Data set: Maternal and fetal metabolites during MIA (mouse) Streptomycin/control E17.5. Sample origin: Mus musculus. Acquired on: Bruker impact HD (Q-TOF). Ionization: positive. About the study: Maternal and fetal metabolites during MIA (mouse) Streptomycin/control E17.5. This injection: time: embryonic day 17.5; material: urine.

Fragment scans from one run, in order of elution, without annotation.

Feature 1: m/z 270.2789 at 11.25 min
135.0191,6% 246.9486,8% 251.2536,6% 253.1873,7% 254.8908,5% 257.0603,3% 270.2786,100%

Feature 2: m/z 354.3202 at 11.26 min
75.0270,18% 82.9455,11% 83.0884,12% 89.0417,19% 115.9693,12% 117.0673,12% 131.0820,11% 265.9515,13% 313.2920,25% 329.8155,13% 331.2672,14% 331.3026,100% 332.3110,21% 354.3182,42%

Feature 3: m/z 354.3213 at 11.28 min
77.0053,11% 115.9664,11% 147.0894,11% 184.0728,12% 251.2685,11% 252.2831,10% 264.2760,10% 275.1952,9% 313.2950,23% 325.8182,9% 331.3012,100% 332.2990,17% 343.2841,10% 354.3195,52%

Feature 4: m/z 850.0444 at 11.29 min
87.0459,16% 166.1311,7% 184.0685,9% 189.1276,5% 218.1483,6% 245.9309,8% 317.9312,6% 520.6378,6% 583.9742,5% 807.9992,100% 808.9396,7% 809.0003,14% 846.0603,5% 850.0520,38%

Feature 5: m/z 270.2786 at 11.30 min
83.0812,12% 97.0994,6% 98.1027,5% 134.9693,9% 200.2004,11% 227.9838,6% 228.1108,8% 230.2435,7% 231.2500,10% 270.2791,100%

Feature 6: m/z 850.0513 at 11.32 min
203.1252,12% 221.9563,7% 234.9731,10% 236.9555,9% 317.1697,9% 409.9532,7% 457.2751,7% 675.9830,10% 681.7916,10% 727.7291,9% 807.9089,19% 807.9957,100% 809.0118,25% 850.0482,14%

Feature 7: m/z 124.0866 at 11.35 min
115.9657,14% 124.0882,100%

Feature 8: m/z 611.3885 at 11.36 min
87.0438,12% 175.0351,4% 184.8893,6% 229.1458,5% 287.1601,3% 287.1894,5% 303.2192,3% 430.2451,3% 507.2079,4% 548.1766,3% 581.3885,3% 608.9046,9% 609.4150,12% 611.3879,100%

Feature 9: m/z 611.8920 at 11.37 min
87.0429,18% 145.0833,4% 200.1185,8% 203.1251,5% 229.1515,3% 258.1553,5% 280.8597,4% 341.1903,4% 475.3013,4% 550.7099,3% 608.9071,24% 609.4090,14% 609.9165,7% 611.8898,100%

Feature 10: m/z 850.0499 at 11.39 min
158.9620,8% 185.0771,12% 186.9608,8% 215.1080,8% 299.9239,10% 337.9507,10% 354.8544,8% 368.9858,8% 563.9619,8% 675.9861,14% 807.9351,13% 808.0076,100% 808.9907,21% 850.0438,52%

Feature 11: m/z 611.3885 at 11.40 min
81.0320,4% 87.0435,9% 99.0790,4% 186.1229,2% 200.1236,3% 238.1558,3% 259.1701,3% 291.2216,3% 552.6919,3% 585.5317,3% 608.3834,3% 608.9107,15% 609.4136,23% 611.3912,100%

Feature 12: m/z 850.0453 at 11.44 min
254.9668,9% 388.9907,13% 392.7713,11% 562.4548,14% 694.0073,15% 713.5458,10% 805.5339,13% 806.5251,14% 807.9081,11% 807.9959,100% 809.0012,28% 847.6166,12% 848.3201,9% 850.0441,45%

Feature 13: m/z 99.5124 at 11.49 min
88.0033,50% 88.0335,5% 89.0066,11% 89.9505,6% 97.0108,100% 97.9995,7%

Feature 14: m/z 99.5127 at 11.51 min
88.0055,21% 92.9455,9% 97.0105,100% 98.0013,4%

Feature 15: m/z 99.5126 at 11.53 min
88.0070,51% 96.9490,9% 97.0110,100% 97.0908,5% 98.0095,26%

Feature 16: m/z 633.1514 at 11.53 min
189.1261,6% 223.0790,6% 226.0493,6% 241.8518,6% 287.0158,5% 299.0690,6% 357.0673,16% 359.0704,7% 371.1010,11% 371.1590,5% 372.0892,6% 373.1019,11% 467.6935,5% 633.1516,100%

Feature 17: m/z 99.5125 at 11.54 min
88.0036,22% 96.0114,24% 97.0092,100% 98.0052,21%

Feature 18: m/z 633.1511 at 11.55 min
87.0448,9% 117.0937,3% 184.8938,3% 200.1203,5% 287.0092,4% 299.0592,3% 301.0629,6% 316.2143,3% 355.0654,4% 371.1044,3% 372.1158,3% 373.0953,8% 616.9943,3% 633.1503,100%

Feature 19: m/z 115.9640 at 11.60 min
74.9388,19% 92.9455,10% 93.9448,6% 95.9576,9% 101.9611,10% 115.9637,100%

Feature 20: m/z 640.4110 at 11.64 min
81.0307,3% 87.0421,4% 287.1848,3% 316.2044,3% 334.8859,3% 535.6356,2% 560.3721,4% 592.5872,3% 617.9121,3% 629.0085,3% 637.9329,13% 638.4250,10% 638.6839,3% 640.4113,100%

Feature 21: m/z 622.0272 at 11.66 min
87.0431,14% 88.0478,10% 117.0935,11% 137.1363,9% 164.9659,10% 284.8212,24% 351.9546,11% 378.3842,14% 477.9951,10% 604.2101,9% 619.3624,38% 620.3624,10% 620.4664,17% 622.0286,100%

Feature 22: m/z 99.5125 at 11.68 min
88.0060,74% 97.0099,100% 99.5143,52%

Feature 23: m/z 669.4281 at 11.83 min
87.0427,7% 101.0590,2% 236.1565,2% 282.7849,2% 313.1324,2% 341.1926,2% 609.6431,2% 617.9097,2% 666.7693,6% 666.9526,18% 667.0999,7% 667.4489,17% 667.7604,2% 669.4332,100%

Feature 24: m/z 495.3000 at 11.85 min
171.0162,3% 184.8866,3% 186.1285,3% 190.9017,3% 262.1059,3% 282.8197,3% 284.8163,3% 286.7542,3% 354.8052,3% 362.7256,3% 472.3920,4% 474.7886,4% 493.2393,5% 495.3032,100%

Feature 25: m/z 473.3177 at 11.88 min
173.0394,17% 191.8982,16% 203.1080,15% 249.0714,35% 268.0208,18% 284.8125,14% 305.1323,89% 306.1284,15% 361.1901,72% 362.1919,53% 417.2603,74% 418.2561,13% 471.3268,34% 473.3185,100%

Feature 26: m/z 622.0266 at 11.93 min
175.1303,8% 184.0685,7% 190.9018,14% 206.9733,9% 245.9340,9% 303.2296,8% 335.9567,8% 359.4444,8% 406.7625,8% 473.7214,8% 558.7113,17% 619.3599,38% 620.3795,9% 622.0265,100%

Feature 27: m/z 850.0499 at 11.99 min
113.1237,7% 195.8026,8% 245.9402,9% 254.9718,8% 284.8183,9% 285.8129,8% 371.0381,7% 451.9539,9% 655.9990,7% 675.9813,16% 694.0009,7% 808.0037,100% 846.9478,7% 850.0396,44%

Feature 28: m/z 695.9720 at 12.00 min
87.0443,51% 190.9011,9% 200.1256,8% 203.1288,15% 229.1360,9% 258.1630,10% 299.7291,10% 374.2547,10% 409.7944,9% 534.2740,8% 675.4542,18% 693.4890,11% 694.0017,12% 695.9784,100%

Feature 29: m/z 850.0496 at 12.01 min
175.9881,8% 195.0516,7% 245.9406,6% 318.2292,7% 563.9670,8% 614.9750,7% 675.9854,19% 717.5198,9% 786.6698,8% 803.7374,7% 808.0078,100% 808.9839,8% 848.1334,8% 850.0558,38%

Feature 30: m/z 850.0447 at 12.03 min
82.9457,10% 178.1286,9% 227.1353,9% 248.8921,9% 315.1369,9% 346.7966,11% 518.7650,9% 543.9695,11% 675.9731,13% 787.5500,9% 808.0009,100% 809.0128,23% 816.9008,10% 850.0464,53%

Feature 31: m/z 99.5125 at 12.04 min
78.9982,15% 87.0077,13% 97.0102,100%

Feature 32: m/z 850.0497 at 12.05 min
173.1276,5% 184.0718,9% 222.1168,5% 384.7646,5% 444.9969,5% 447.7213,6% 450.7321,6% 543.9675,10% 676.9761,5% 786.5644,9% 805.2900,5% 807.9998,100% 808.9954,16% 850.0491,32%

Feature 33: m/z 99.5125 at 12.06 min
79.9756,7% 83.0711,20% 88.0035,13% 97.0103,100%

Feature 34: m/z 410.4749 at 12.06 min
97.1012,4% 162.9122,4% 187.8496,3% 200.1596,3% 253.0336,3% 366.2435,4% 380.2915,3% 388.7866,4% 389.7510,4% 392.2859,3% 405.4933,3% 408.2610,3% 408.3290,4% 410.4735,100%

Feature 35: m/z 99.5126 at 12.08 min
79.1217,5% 79.1917,7% 88.0044,38% 88.5020,8% 91.0768,12% 97.0094,100% 97.5071,12% 99.5137,68%

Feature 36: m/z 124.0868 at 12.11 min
115.9689,5% 124.0853,100%

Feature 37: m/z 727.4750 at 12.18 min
87.0437,11% 203.1294,4% 475.2958,2% 552.3318,2% 675.4511,2% 685.4394,28% 686.4450,13% 687.4380,6% 704.4623,4% 704.9695,6% 724.9976,16% 725.4224,3% 725.4956,12% 727.4727,100%

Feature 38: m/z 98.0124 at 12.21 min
87.9986,100%

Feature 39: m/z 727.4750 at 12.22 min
87.0446,8% 439.1992,2% 495.2669,3% 663.4681,2% 664.4565,3% 675.4553,3% 685.4382,36% 686.4413,12% 687.4484,3% 704.4757,5% 704.9725,5% 724.9953,16% 725.4935,13% 727.4744,100%

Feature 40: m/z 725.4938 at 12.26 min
87.0452,13% 383.1408,6% 439.2032,11% 495.2672,12% 496.2647,4% 551.3358,8% 607.3901,12% 608.3945,6% 663.4568,21% 664.4569,10% 685.4354,100% 686.4437,30% 687.4349,7% 725.5000,6%

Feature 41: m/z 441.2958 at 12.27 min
184.0720,6% 286.8252,6% 352.6797,22% 353.1889,6% 366.7573,5% 385.1498,6% 389.7128,22% 390.7131,21% 391.7072,6% 402.7090,10% 431.7640,6% 438.4744,10% 439.4740,12% 441.2943,100%

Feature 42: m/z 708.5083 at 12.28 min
124.9997,21% 175.1287,24% 184.0723,21% 439.2037,31% 441.9612,22% 495.2707,63% 607.3854,72% 663.4543,87% 664.4520,31% 705.4702,55% 705.8050,55% 706.1403,47% 706.4814,51% 708.5155,100%

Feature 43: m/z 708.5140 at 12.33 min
439.2029,33% 441.3025,22% 495.2710,100% 496.2691,23% 551.3259,87% 607.3931,45% 608.3914,23% 663.4525,70% 664.4511,47% 705.4615,35% 705.8020,33% 706.1442,43% 706.4683,29% 708.5139,95%

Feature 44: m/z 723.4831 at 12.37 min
99.0812,3% 251.0490,3% 383.1403,3% 439.2024,8% 495.2668,14% 496.2684,5% 551.3252,8% 552.3354,6% 607.3871,11% 663.4525,34% 664.4558,14% 665.4573,5% 685.4380,100% 686.4406,33%

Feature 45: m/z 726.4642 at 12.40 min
147.1123,2% 439.2047,7% 495.2662,11% 551.3284,8% 552.3369,3% 607.3873,4% 608.3862,4% 663.4556,15% 664.4587,11% 685.4377,100% 686.4431,49% 687.4492,9% 688.4625,2%

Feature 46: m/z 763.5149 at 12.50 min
87.0426,3% 101.0715,100% 102.0740,17% 104.0653,3% 117.0954,5% 166.1254,5% 184.0744,12% 664.3307,4% 678.9810,3% 705.8146,5% 760.5345,5% 760.5850,3% 761.8466,6% 763.5164,17%

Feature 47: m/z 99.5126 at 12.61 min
88.0019,42% 97.0105,92% 97.2824,8% 99.5125,100%

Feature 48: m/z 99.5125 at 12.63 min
79.9924,13% 88.0068,22% 88.9886,12% 89.0006,11% 92.9466,6% 97.0110,100% 98.0080,11%

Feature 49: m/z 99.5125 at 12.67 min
74.9355,17% 87.9887,28% 88.0029,65% 88.9977,39% 97.0086,100%

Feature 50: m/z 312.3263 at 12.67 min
85.1015,5% 151.0747,7% 183.2109,6% 205.8548,9% 243.0128,5% 267.1413,6% 269.0361,5% 289.9893,6% 290.8574,5% 309.8981,7% 310.2030,6% 310.2434,5% 310.3024,9% 312.3266,100%

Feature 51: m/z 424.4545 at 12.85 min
80.9476,4% 88.0710,3% 90.9793,4% 184.8913,9% 200.2052,10% 223.1246,5% 225.8818,4% 258.8858,4% 263.8803,4% 282.9604,4% 284.8127,6% 396.7423,5% 405.6521,4% 424.4526,100%

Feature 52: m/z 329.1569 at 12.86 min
118.9709,22% 137.0640,11% 158.9594,12% 214.8545,13% 229.8822,10% 235.8974,14% 245.8777,20% 248.8875,20% 261.8851,12% 263.8950,11% 279.9045,11% 281.8926,24% 284.8132,27% 329.1592,100%

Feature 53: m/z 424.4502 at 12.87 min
80.9464,3% 89.0608,3% 200.1966,7% 218.9235,2% 226.1416,4% 228.2174,3% 257.9836,3% 288.8345,3% 330.8464,2% 353.1894,3% 365.8932,3% 402.2387,3% 422.0790,4% 424.4521,100%

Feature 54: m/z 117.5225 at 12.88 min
77.9386,100% 94.9425,73%

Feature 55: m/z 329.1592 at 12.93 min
105.0038,14% 117.9638,11% 137.0135,11% 162.9041,20% 230.8909,12% 234.8773,14% 245.8784,18% 256.8947,13% 263.8889,37% 280.9065,20% 281.9042,34% 282.9044,11% 283.1477,11% 329.1572,100%

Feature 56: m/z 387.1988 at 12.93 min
82.9432,11% 83.0169,9% 158.9612,12% 167.0314,10% 184.8762,9% 220.8628,9% 222.9835,11% 244.2042,9% 291.8795,10% 332.7316,9% 341.1979,12% 369.1122,9% 385.2557,57% 387.2007,100%

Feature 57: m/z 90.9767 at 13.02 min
88.0068,100%

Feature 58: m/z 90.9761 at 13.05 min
76.9331,45% 88.0047,100% 88.5024,92%

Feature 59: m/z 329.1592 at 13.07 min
90.9755,15% 158.9789,15% 162.9079,14% 220.7999,16% 234.9675,15% 245.8711,17% 253.9039,29% 263.8945,28% 265.8936,16% 281.8961,15% 282.8927,14% 311.8616,15% 319.0811,16% 329.1573,100%

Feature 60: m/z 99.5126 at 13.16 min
78.9988,9% 88.0055,35% 97.0089,100% 97.9676,8% 98.0073,18%

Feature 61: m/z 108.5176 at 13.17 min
74.9393,14% 78.9968,21% 93.9592,20% 94.9468,16% 97.0122,25% 97.9509,12% 98.0153,100% 106.0154,78%

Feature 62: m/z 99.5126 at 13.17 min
74.9324,4% 78.9982,6% 88.0065,39% 89.0030,7% 92.9499,12% 93.9562,6% 96.9880,3% 97.0091,100% 97.9991,11%

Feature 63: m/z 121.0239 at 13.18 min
88.0063,13% 97.0084,42% 98.0072,17% 107.0130,17% 109.0154,100% 110.0132,33% 111.0187,12% 112.0199,16% 114.9558,12% 114.9794,64% 116.9715,13% 118.0240,45% 118.9689,14% 119.0170,28%

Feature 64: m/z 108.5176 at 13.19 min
79.9977,17% 88.0037,16% 97.0106,47% 98.0126,100%

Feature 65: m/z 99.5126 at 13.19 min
74.9382,3% 78.9970,11% 87.8810,3% 88.0056,41% 88.0626,5% 89.0007,7% 92.9459,4% 96.0073,8% 97.0095,100% 98.0064,28%

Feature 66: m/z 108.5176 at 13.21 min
96.0116,11% 97.0058,22% 98.0129,100% 98.0757,7% 98.0926,10% 99.8724,6% 100.0173,14% 106.0125,15%

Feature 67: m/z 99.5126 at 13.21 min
74.9386,14% 79.9987,4% 87.0059,4% 87.9696,4% 88.0050,48% 89.0049,6% 91.0071,4% 92.9548,4% 96.9274,3% 96.9856,6% 97.0102,100% 98.0070,18%

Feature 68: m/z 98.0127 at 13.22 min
74.9379,9% 78.9979,25% 88.0066,100% 89.0050,9% 98.0134,40%

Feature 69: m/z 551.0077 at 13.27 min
117.9623,13% 214.8764,10% 247.9328,13% 254.9735,13% 314.7642,12% 488.7863,10% 505.5566,12% 527.9959,100% 529.0059,12% 537.0016,55% 537.5107,20% 537.9894,23% 540.5052,13% 541.0095,12%

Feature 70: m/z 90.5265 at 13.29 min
78.9992,8% 86.0040,9% 86.0173,7% 86.9434,5% 87.0068,33% 87.9048,5% 88.0059,38% 88.0225,100%

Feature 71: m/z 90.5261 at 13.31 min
77.0133,22% 77.9998,29% 79.0179,41% 87.0043,100% 88.0040,43% 88.0236,68%

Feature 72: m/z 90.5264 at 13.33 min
78.9970,12% 79.0184,18% 86.0144,19% 87.0050,24% 88.0028,20% 88.0234,100%

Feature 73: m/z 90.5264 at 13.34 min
77.0184,32% 78.0014,38% 79.0180,28% 86.0200,59% 87.0049,52% 87.9852,31% 88.0034,100% 88.0243,96% 89.0042,31%

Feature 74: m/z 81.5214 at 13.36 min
74.9717,9% 76.5164,37% 79.0186,100% 79.5168,14%

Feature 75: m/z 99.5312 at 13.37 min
78.9962,13% 87.0042,52% 88.0053,100% 88.0222,34% 89.0707,17% 90.9493,11% 91.0249,14% 92.9456,12% 96.0103,80% 97.0106,100% 97.0282,52% 97.1194,11% 98.0023,17%

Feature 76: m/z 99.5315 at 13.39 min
79.0186,9% 87.0031,27% 88.0037,20% 88.0236,16% 89.0020,14% 96.0097,63% 97.0088,100% 97.9916,12% 98.0253,11%

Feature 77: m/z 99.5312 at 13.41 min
74.9376,12% 86.0196,9% 87.0030,23% 88.0040,35% 88.0228,21% 89.0036,8% 96.0097,98% 97.0081,100% 97.0286,30% 98.0080,9% 98.0237,29%

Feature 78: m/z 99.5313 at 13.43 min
79.0170,10% 87.0054,88% 88.0046,34% 88.9993,24% 90.9480,14% 93.0024,16% 96.0091,100% 97.0114,72% 98.0312,17%

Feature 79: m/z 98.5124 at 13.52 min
86.0030,4% 87.0038,100% 95.0106,5% 96.0103,96% 97.0096,16%

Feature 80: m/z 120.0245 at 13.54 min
78.9855,12% 96.9953,14% 97.0136,20% 98.0290,14% 99.0069,12% 100.0285,14% 105.9342,10% 108.0145,100% 109.0126,11% 113.9621,5% 114.9791,9%

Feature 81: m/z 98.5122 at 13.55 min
77.0178,6% 79.0005,6% 86.0065,5% 87.0035,52% 90.9493,5% 95.0124,12% 96.0095,100%

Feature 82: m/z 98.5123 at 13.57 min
78.0003,13% 86.9786,6% 87.0047,100% 88.0059,10% 90.9482,9% 96.0096,97%

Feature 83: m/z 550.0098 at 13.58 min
83.0247,7% 115.9570,12% 133.9730,16% 321.9290,9% 377.2433,11% 441.3196,9% 457.2987,8% 458.9435,8% 519.5120,11% 526.9307,12% 526.9935,100% 527.9976,25% 538.5001,10% 538.9962,29%

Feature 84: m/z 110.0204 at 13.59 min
78.0010,5% 86.0068,8% 87.0042,100% 96.0095,80% 97.0086,9% 98.0149,18% 99.0134,31% 99.9476,4% 105.0143,9% 107.0190,4% 108.0167,3%

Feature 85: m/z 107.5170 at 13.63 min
86.0070,100% 87.0053,38% 89.9489,19% 95.0136,23% 98.0165,27% 105.0124,24%

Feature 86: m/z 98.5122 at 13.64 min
86.0080,16% 87.0041,93% 87.9979,3% 88.9509,3% 90.0043,5% 90.9464,6% 95.0079,4% 96.0095,100% 96.9884,2% 97.0084,7%

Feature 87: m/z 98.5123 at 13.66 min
78.0004,4% 78.9965,3% 85.9822,2% 86.0081,7% 86.9783,3% 87.0048,94% 90.9356,3% 90.9459,4% 92.1049,3% 95.0127,4% 96.0094,100%

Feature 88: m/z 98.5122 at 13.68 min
77.9999,3% 86.0030,4% 87.0037,83% 88.9491,2% 90.8884,2% 90.9475,10% 95.0139,6% 96.0102,100% 97.0003,2%

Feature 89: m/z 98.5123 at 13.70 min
86.0074,9% 87.0047,100% 90.9475,8% 95.0126,7% 95.9873,2% 96.0102,84% 97.0096,5%

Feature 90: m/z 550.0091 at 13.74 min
115.9589,20% 116.9779,4% 131.9773,5% 133.9696,14% 151.9789,6% 247.9355,5% 321.9276,6% 526.0007,14% 526.9329,5% 526.9918,100% 527.4941,20% 527.9866,6% 538.5027,9% 539.0177,5%

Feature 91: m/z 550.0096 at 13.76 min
115.9599,16% 133.9678,9% 151.9827,4% 247.9325,4% 321.9365,5% 470.9732,4% 526.4952,5% 526.9963,100% 527.4969,25% 527.9999,7% 528.4983,6% 537.5104,5% 538.5023,17% 539.0152,6%
